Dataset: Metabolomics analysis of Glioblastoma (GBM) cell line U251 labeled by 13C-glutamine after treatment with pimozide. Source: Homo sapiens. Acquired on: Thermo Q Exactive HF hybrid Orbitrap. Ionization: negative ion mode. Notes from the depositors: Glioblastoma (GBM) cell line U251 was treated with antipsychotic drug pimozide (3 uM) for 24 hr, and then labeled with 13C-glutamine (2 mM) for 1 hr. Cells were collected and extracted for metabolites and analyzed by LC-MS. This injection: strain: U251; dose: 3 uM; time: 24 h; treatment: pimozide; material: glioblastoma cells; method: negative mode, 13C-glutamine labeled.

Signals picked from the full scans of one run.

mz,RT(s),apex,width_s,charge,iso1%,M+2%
119.035,528,2.6e5,2,-,-,-
306.077,528,1.8e5,1,1,8,-
323.146,528,2.2e5,4,-,-,-
134.047,529,5.7e5,4,1,6,-
115.040,529,2.1e5,44,-,-,-
396.097,529,2.0e5,3,1,21,24
329.085,529,4.8e5,3,1,11,-
326.110,529,4.3e5,3,1,16,-
418.955,533,2.4e5,4,1,10,-
216.087,534,7.2e5,6,1,10,-
117.056,534,2.8e5,9,1,4,-
267.073,535,1.6e6,3,1,11,2
303.050,535,2.6e5,3,-,-,-
350.072,535,1.9e5,2,-,-,-
318.061,535,1.7e5,3,1,12,30
226.985,537,1.5e6,75,-,-,-
267.016,538,2.9e5,13,1,16,-
195.013,539,5.0e5,88,-,-,-
227.985,540,1.7e5,74,-,-,-
132.868,546,3.6e5,20,-,-,-
134.865,546,3.4e5,20,-,-,-
292.070,550,7.0e5,3,1,12,31
256.094,550,2.6e5,3,1,11,-
245.114,551,2.7e5,4,-,-,-
190.018,552,2.5e5,21,-,-,-
96.976,552,3.0e5,71,-,-,-
232.059,553,1.7e6,6,1,11,-
147.045,553,4.7e5,5,1,9,-
246.074,553,3.7e5,6,1,14,-
248.033,553,2.3e5,6,-,-,-
338.037,553,4.3e5,6,1,16,26
232.924,553,3.1e5,19,-,-,-
260.059,553,3.6e5,6,1,17,71
156.998,553,2.5e5,68,-,-,-
142.982,554,7.1e5,72,-,-,-
309.112,560,2.5e5,4,1,13,-
131.035,561,8.5e5,9,1,6,-
481.977,564,5.9e5,41,-,-,-
382.550,571,4.7e5,8,1,12,-
132.868,578,4.1e5,89,-,-,-
